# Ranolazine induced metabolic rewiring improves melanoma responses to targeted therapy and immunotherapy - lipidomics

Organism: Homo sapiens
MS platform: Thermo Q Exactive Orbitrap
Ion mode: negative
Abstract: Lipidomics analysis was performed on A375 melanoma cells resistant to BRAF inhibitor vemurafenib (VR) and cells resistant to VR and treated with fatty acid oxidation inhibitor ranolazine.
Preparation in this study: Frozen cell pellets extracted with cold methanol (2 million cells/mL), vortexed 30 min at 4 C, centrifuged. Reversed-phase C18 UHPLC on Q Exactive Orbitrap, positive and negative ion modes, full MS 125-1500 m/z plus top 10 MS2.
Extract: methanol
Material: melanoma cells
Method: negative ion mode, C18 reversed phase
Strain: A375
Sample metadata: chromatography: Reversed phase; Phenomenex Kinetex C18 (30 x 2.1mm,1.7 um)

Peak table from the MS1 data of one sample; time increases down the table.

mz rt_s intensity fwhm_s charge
501.271 119 1.2e4 12 -
461.276 119 9.2e3 3 -
221.082 119 8.5e3 6 -
621.305 120 1.6e4 7 -
404.274 120 1.6e4 20 -
761.392 120 1.3e4 3 -
457.281 120 1.2e4 35 -
515.286 120 9.1e3 14 -
510.321 120 2.0e4 4 -
441.359 120 1.3e4 11 -
168.066 120 8.8e3 4 -
450.263 121 5.0e4 6 1
378.242 121 3.8e4 4 1
567.298 121 1.7e4 10 -
362.237 121 1.6e4 2 -
443.265 121 1.3e4 17 -
151.075 121 1.2e4 55 -
313.202 121 1.0e4 61 -
200.137 121 9.9e3 3 -
383.208 121 8.2e3 6 -
483.333 121 1.3e4 4 -
333.229 121 1.0e5 3 1
552.331 121 8.4e4 8 1
411.348 121 9.9e3 5 -
237.150 121 9.5e3 10 -
179.859 121 8.9e3 3 -
337.206 122 1.4e5 4 1
597.305 122 7.5e4 7 1
191.128 122 5.2e4 4 -
199.061 122 9.2e3 3 -
200.173 122 1.2e5 18 -
221.154 122 2.5e4 7 -
403.234 122 1.0e4 6 -
250.145 123 6.7e4 4 -
509.289 123 3.5e4 4 -
211.170 123 2.9e4 47 -
281.175 123 1.3e4 14 -
139.039 123 1.2e4 88 -
253.108 123 1.1e4 8 -
413.182 123 1.0e4 4 -
307.195 123 1.0e5 3 -
427.307 123 1.7e4 22 -
626.347 123 1.5e4 6 -
403.270 123 6.1e4 21 -
201.859 123 1.9e4 56 -
329.125 123 1.1e4 6 -
275.114 123 9.8e3 7 -
357.265 123 9.5e3 4 -
381.232 124 9.4e4 3 1
409.236 124 4.8e4 3 1
578.347 124 3.3e4 8 -
602.346 124 2.3e4 4 -
421.205 124 1.4e4 4 -
477.270 124 1.3e4 34 -
176.858 124 9.8e3 4 -
267.160 124 8.7e3 5 -
388.253 125 9.3e4 3 1
424.178 125 1.8e4 2 -
467.338 125 1.1e4 6 -
451.343 125 9.6e3 4 -
247.892 125 9.2e3 3 -
200.858 125 7.7e4 57 -
425.258 125 5.7e4 4 1
244.897 125 3.4e4 44 -
408.252 125 2.2e4 4 -
415.271 125 1.7e4 15 -
613.033 125 1.7e4 2 -
163.076 125 1.3e4 13 -
593.123 125 9.0e3 3 -
407.220 125 4.9e4 3 -
469.284 125 3.9e4 3 -
358.242 125 2.6e4 2 -
321.220 125 2.4e4 9 -
513.310 125 2.4e4 4 -
557.335 125 2.2e4 5 -
449.312 125 1.5e4 2 -
141.054 125 1.2e4 4 -
457.281 125 1.2e4 4 -
615.298 125 1.2e4 2 -
161.913 126 4.7e4 95 -
381.301 126 1.3e4 12 -
399.312 126 1.0e4 7 -
305.161 126 9.4e3 5 -
455.302 126 9.3e3 3 -
476.279 126 4.8e4 6 -
209.154 126 1.1e4 7 -
524.279 127 1.6e5 5 1
165.040 127 9.4e4 4 -
300.263 127 3.3e4 20 -
1395.750 127 2.8e4 3 3
149.009 127 6.7e4 4 -
435.251 127 2.5e4 3 -
363.203 127 9.9e3 2 -
153.102 127 9.1e3 6 -
176.858 127 8.8e3 5 -
450.299 127 8.7e3 2 -
524.336 127 8.1e4 4 1
376.307 127 1.7e4 3 -
503.287 127 1.0e4 5 -
373.296 128 1.3e4 8 -
168.066 128 9.4e3 5 -
351.222 128 5.9e4 3 1
417.286 128 4.7e4 5 1
419.302 128 1.2e4 8 -
371.280 129 3.6e4 9 -
566.347 129 2.6e4 3 -
383.208 129 1.0e4 3 -
329.197 129 1.9e4 26 -
464.278 129 1.7e4 6 -
399.098 129 1.3e4 2 -
429.250 129 1.2e4 16 -
526.294 129 1.3e5 4 1
628.362 129 1.3e4 5 -
321.211 130 7.2e4 3 1
429.286 130 3.6e4 11 -
422.268 130 2.2e4 6 -
473.276 130 1.4e4 30 -
170.118 130 1.2e4 7 -
483.333 130 1.0e4 7 -
395.247 130 4.5e4 3 -
355.089 130 2.9e4 3 -
525.416 131 1.2e4 5 -
168.066 131 1.1e4 3 -
439.273 131 3.4e4 3 -
549.367 131 2.8e4 3 1
527.326 131 1.6e4 2 -
401.255 131 1.3e4 35 -
299.006 131 1.2e4 2 -
291.145 131 1.1e4 2 -
357.265 131 1.0e4 4 -
328.258 131 9.4e3 5 -
261.098 131 9.0e3 4 -
457.366 131 2.6e4 3 -
483.299 131 2.3e4 4 -
353.216 131 2.3e4 4 -
571.350 131 1.5e4 8 -
179.618 131 1.2e4 3 -
325.166 131 9.4e3 4 -
285.098 131 9.4e3 5 -
493.266 131 8.8e3 4 -
313.275 132 4.2e4 12 -
309.244 132 1.5e4 21 -
425.184 132 1.2e4 6 -
451.343 132 1.2e4 7 -
144.074 132 1.0e4 10 -
218.876 132 1.0e4 5 -
379.247 132 3.0e4 6 -
321.244 132 1.5e4 13 -
372.161 132 1.3e4 8 -
164.071 132 1.2e4 7 -
461.276 132 9.3e3 7 -
480.310 133 8.1e4 3 1
595.319 133 5.4e4 3 -
540.332 133 2.6e4 5 -
183.004 133 1.6e4 53 -
373.260 133 1.5e4 2 -
531.281 133 1.3e4 4 -
193.086 133 1.2e4 87 -
359.244 133 8.1e4 4 1
383.328 133 1.6e4 2 -
636.350 133 1.5e4 3 -
143.045 133 1.1e4 9 -
465.322 133 1.0e4 3 -
449.240 133 9.8e3 3 -
466.330 133 4.0e4 3 -
355.213 133 1.2e4 19 -
191.983 133 9.3e3 2 -
390.269 134 4.1e4 3 -
450.272 134 1.8e4 4 -
637.397 134 4.1e4 3 -
687.413 134 2.7e4 3 -
483.406 134 1.5e4 12 -
441.286 134 9.2e3 2 -
345.229 135 1.3e5 4 1
621.334 135 3.1e4 3 -
210.950 135 1.2e4 8 -
502.295 135 2.1e4 10 -
405.286 135 1.4e4 7 -
191.128 135 1.3e5 1 -
506.325 135 3.4e4 6 -
203.092 135 3.3e4 3 -
231.124 135 2.3e4 4 -
520.386 135 1.9e4 3 -
617.313 135 1.9e4 3 -
183.066 135 1.9e4 38 -
144.066 135 1.8e4 2 -
182.082 135 1.7e4 3 -
153.055 135 1.6e4 49 -
169.050 135 1.6e4 8 -
305.161 135 1.6e4 8 -
127.039 135 1.6e4 3 -
525.416 135 1.2e4 2 -
168.102 135 1.1e4 3 -
492.346 137 9.5e4 5 1
538.352 137 1.2e5 5 1
251.202 137 4.9e4 11 -
409.344 137 2.6e4 3 -
409.296 137 1.3e4 11 -
299.259 137 1.5e5 22 -
299.202 137 2.5e4 6 -
469.354 137 1.9e4 23 -
325.166 137 1.6e4 9 -
314.242 137 1.5e4 24 -
464.315 137 1.4e4 2 -
275.114 137 1.4e4 11 -
363.203 137 1.3e4 3 -
441.250 137 1.2e4 9 -
347.244 138 1.4e5 3 1
427.160 138 9.1e4 4 1
401.164 138 7.3e4 3 -
467.338 138 2.2e4 16 -
426.164 138 2.1e4 3 -
512.138 138 1.8e4 3 -
563.272 138 1.6e4 2 -
334.236 138 1.6e4 2 -
373.151 138 1.5e4 9 -
339.254 138 1.4e4 9 -
481.353 138 1.1e4 3 -
540.368 138 1.4e5 3 1
129.091 138 6.7e4 141 -
337.215 138 4.0e4 3 -
528.310 138 3.2e4 4 -
306.201 138 2.6e4 19 -
463.291 138 2.2e4 15 -
333.192 138 1.7e4 10 -
509.385 138 1.7e4 11 -
383.244 138 1.6e4 2 -
417.192 138 1.4e4 5 -
405.177 138 1.1e4 3 -
152.034 138 1.0e4 3 -
443.302 139 5.4e4 7 -
149.060 139 1.5e4 123 -
311.260 139 8.4e4 14 1
461.349 139 2.1e4 3 -
585.365 139 2.1e4 7 -
423.312 139 1.5e4 12 -
449.240 139 1.5e4 4 -
181.086 139 1.5e4 121 -
319.176 139 1.4e4 10 -
381.301 139 1.3e4 3 -
481.300 140 5.9e4 4 -
301.217 140 5.1e4 3 -
568.363 140 4.1e4 4 1
267.124 140 1.5e4 31 -
412.343 140 4.4e4 3 -
459.333 140 4.1e4 4 -
395.317 140 2.0e4 20 -
529.448 140 2.0e4 3 -
325.202 140 1.6e4 8 -
295.190 140 1.5e4 3 -
291.145 140 1.3e4 9 -
323.259 141 8.9e4 6 1
143.045 141 1.5e4 9 -
517.266 141 1.5e4 12 -
428.338 141 1.4e4 2 -
247.119 141 8.1e4 3 -
277.217 141 5.0e4 4 -
551.382 141 3.1e4 2 -
566.383 141 2.9e4 3 -
370.305 141 2.0e4 15 -
297.171 141 1.4e4 17 -
285.098 141 1.3e4 8 -
144.066 141 1.1e4 3 -
466.294 141 5.2e4 3 -
734.413 141 1.7e4 2 -
395.244 142 3.6e4 3 -
564.367 142 3.0e4 5 -
219.175 142 5.7e4 8 -
671.418 142 2.0e4 2 -
255.247 142 1.6e4 3 -
599.380 142 1.6e4 8 -
349.275 142 1.4e4 3 -
154.086 142 1.1e4 4 -
158.089 143 1.2e4 7 -
168.989 143 2.1e4 80 -
552.368 143 1.5e4 3 -
297.207 143 1.5e4 2 -
146.862 143 1.2e4 3 -
361.151 143 1.2e4 3 -
462.300 143 1.1e5 3 1
457.318 143 1.0e5 4 -
387.276 143 4.0e4 6 -
219.087 143 1.5e4 2 -
238.969 143 1.3e4 3 -
543.298 144 8.0e4 3 1
243.953 144 7.1e4 58 -
498.391 144 1.5e4 3 -
501.366 144 1.3e4 2 -
523.401 144 1.1e4 5 -
327.254 144 1.1e5 5 -
290.169 144 1.6e4 2 -
468.378 144 1.5e4 3 -
447.134 144 1.2e4 7 -
533.297 144 1.1e4 6 -
457.281 145 1.6e4 19 -
265.217 145 1.3e4 4 -
134.046 145 1.2e4 3 -
376.279 145 7.9e4 3 -
613.397 145 1.9e4 9 -
430.109 145 1.5e4 2 -
441.176 145 1.5e4 2 -
418.159 145 1.2e4 5 -
297.171 145 1.2e4 3 -
294.135 145 2.0e4 4 -
501.271 145 1.4e4 6 -
451.304 145 1.3e4 3 -
508.341 146 5.1e4 3 1
333.192 146 1.4e4 5 -
399.312 146 1.2e4 5 -
335.221 147 5.0e4 3 -
194.082 147 1.5e4 9 -
151.039 147 1.4e4 9 -
325.275 147 1.3e5 13 -
136.076 147 2.8e4 42 -
503.127 147 1.6e4 2 -
384.321 147 1.1e4 2 -
463.328 147 1.3e5 3 1
494.362 147 6.0e4 3 -
450.299 147 4.4e4 5 -
569.368 147 1.6e4 3 -
169.050 147 1.4e4 4 -
138.019 148 1.8e4 123 -
349.275 148 1.6e4 3 -
218.876 148 1.3e4 7 -
562.313 148 2.4e4 3 -
166.993 148 2.3e4 125 -
193.086 148 1.3e4 2 -
433.332 149 5.1e4 9 -
565.287 149 3.3e4 3 -
258.901 149 2.2e4 42 -
548.417 149 1.9e4 2 -
209.154 149 1.2e4 4 -
245.895 150 7.1e4 42 -
216.880 150 2.6e4 23 -
408.268 150 2.5e4 10 -
451.343 150 2.4e4 9 -
209.949 150 1.4e5 16 -
566.383 150 1.4e5 4 -
564.345 150 7.6e4 7 -
225.926 150 5.2e4 26 -
329.288 150 4.0e4 6 -
608.394 150 3.3e4 4 -
231.943 150 3.3e4 19 -
306.135 150 3.1e4 2 -
483.369 150 3.1e4 2 -
495.406 150 3.0e4 2 -
385.223 150 2.6e4 3 -
655.421 150 6.3e4 2 -
439.307 150 4.3e4 3 -
427.307 150 4.2e4 2 -
345.192 150 3.9e4 2 -
306.201 150 3.7e4 6 -
156.980 151 1.4e5 29 -
485.349 151 9.6e4 4 -
425.363 151 8.5e4 6 -
439.343 151 8.1e4 8 -
477.249 151 6.8e4 36 -
215.165 151 5.8e4 20 -
471.333 151 5.8e4 15 -
155.107 151 4.8e4 3 -
385.296 151 4.0e4 3 -
315.109 151 3.8e4 6 -
143.990 151 3.4e4 6 -
159.102 151 3.3e4 6 -
160.978 151 3.2e4 5 -
289.129 152 1.5e5 4 -
473.282 152 1.3e5 6 1
389.076 152 1.3e5 6 -
584.497 152 1.3e5 4 -
280.236 152 1.3e5 6 -
355.322 152 9.3e4 5 -
507.150 152 8.4e4 6 -
609.510 152 8.0e4 11 -
395.353 152 7.5e4 11 -
309.205 152 6.9e4 5 -
259.082 152 6.8e4 10 -
390.093 152 6.7e4 7 -
282.957 152 6.4e4 3 -
477.270 152 6.3e4 13 -
229.071 152 6.2e4 10 -
275.114 152 5.9e4 11 -
525.452 152 5.8e4 8 -
158.126 152 5.5e4 108 -
505.150 152 5.5e4 10 -
353.199 152 5.1e4 17 -
512.236 152 4.9e4 5 -
239.092 152 4.6e4 7 -
525.416 152 4.4e4 6 -
401.290 152 4.2e4 4 -
153.091 152 4.1e4 13 -
312.172 152 4.0e4 3 -
353.269 152 4.0e4 5 -
199.060 152 3.2e4 4 -
255.160 152 3.1e4 4 -
339.200 152 1.0e5 5 -
752.510 152 9.9e4 4 -
158.938 152 9.7e4 23 -
451.379 152 8.9e4 5 -
160.973 152 8.7e4 29 -
445.209 152 7.4e4 4 -
